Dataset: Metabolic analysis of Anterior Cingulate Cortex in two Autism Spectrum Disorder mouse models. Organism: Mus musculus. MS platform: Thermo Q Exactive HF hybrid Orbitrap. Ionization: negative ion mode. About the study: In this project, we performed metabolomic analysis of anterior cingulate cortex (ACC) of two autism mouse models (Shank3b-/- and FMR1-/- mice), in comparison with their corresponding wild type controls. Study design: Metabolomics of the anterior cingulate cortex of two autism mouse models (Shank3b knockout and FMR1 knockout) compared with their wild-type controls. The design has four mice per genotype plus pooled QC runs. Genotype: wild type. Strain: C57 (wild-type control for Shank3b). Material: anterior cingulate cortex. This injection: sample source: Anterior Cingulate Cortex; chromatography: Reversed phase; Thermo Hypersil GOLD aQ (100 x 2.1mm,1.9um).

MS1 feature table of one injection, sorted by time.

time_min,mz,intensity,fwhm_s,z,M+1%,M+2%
0.22,162.8940,3.6e6,2,-,-,-
0.22,116.9290,3.5e6,2,-,-,-
0.22,160.8933,2.5e6,2,-,-,-
0.22,159.8945,2.4e6,2,-,-,-
0.22,156.8954,2.2e6,2,-,-,-
0.22,161.8946,1.3e6,2,-,-,-
0.23,141.0175,3.1e6,2,-,-,-
0.23,115.9212,1.2e6,2,-,-,-
0.28,116.9290,2.5e6,1,-,-,-
0.45,116.9290,1.9e6,1,-,-,-
0.48,116.9290,2.8e6,1,-,-,-
0.48,115.9212,1.6e6,1,-,-,-
0.52,162.8941,5.7e6,1,-,-,-
0.52,160.8935,3.8e6,1,-,-,-
0.52,159.8946,3.8e6,1,-,-,-
0.52,156.8955,3.6e6,1,-,-,-
0.52,164.8961,2.3e6,1,-,-,-
0.52,161.8947,2.2e6,1,-,-,-
0.52,158.8939,2.1e6,1,-,-,-
0.52,204.9049,1.7e6,2,-,-,-
0.52,160.9362,6.7e6,2,-,-,-
0.52,158.9398,4.7e6,2,-,-,-
0.52,159.9398,2.1e6,2,1,5,37
0.52,142.9255,1.8e6,2,-,-,-
0.52,204.9432,1.3e6,2,-,-,-
0.54,208.9507,3.0e6,4,1,4,-
0.54,235.9741,1.2e8,4,1,4,1
0.54,234.9763,6.2e7,4,-,-,-
0.54,370.9236,3.2e7,3,-,-,-
0.54,369.9258,2.9e7,3,-,-,-
0.54,236.9715,2.3e7,4,1,2,15
0.54,115.9211,1.1e7,2,-,-,-
0.54,371.9208,1.1e7,3,1,24,16
0.54,411.9367,7.9e6,2,-,-,-
0.54,383.9415,7.6e6,2,-,-,-
0.54,368.9279,7.4e6,3,-,-,-
0.54,384.9391,6.8e6,2,-,-,-
0.54,412.9345,6.6e6,2,-,-,-
0.54,413.9326,6.1e6,2,-,-,-
0.54,414.9307,4.6e6,2,-,-,-
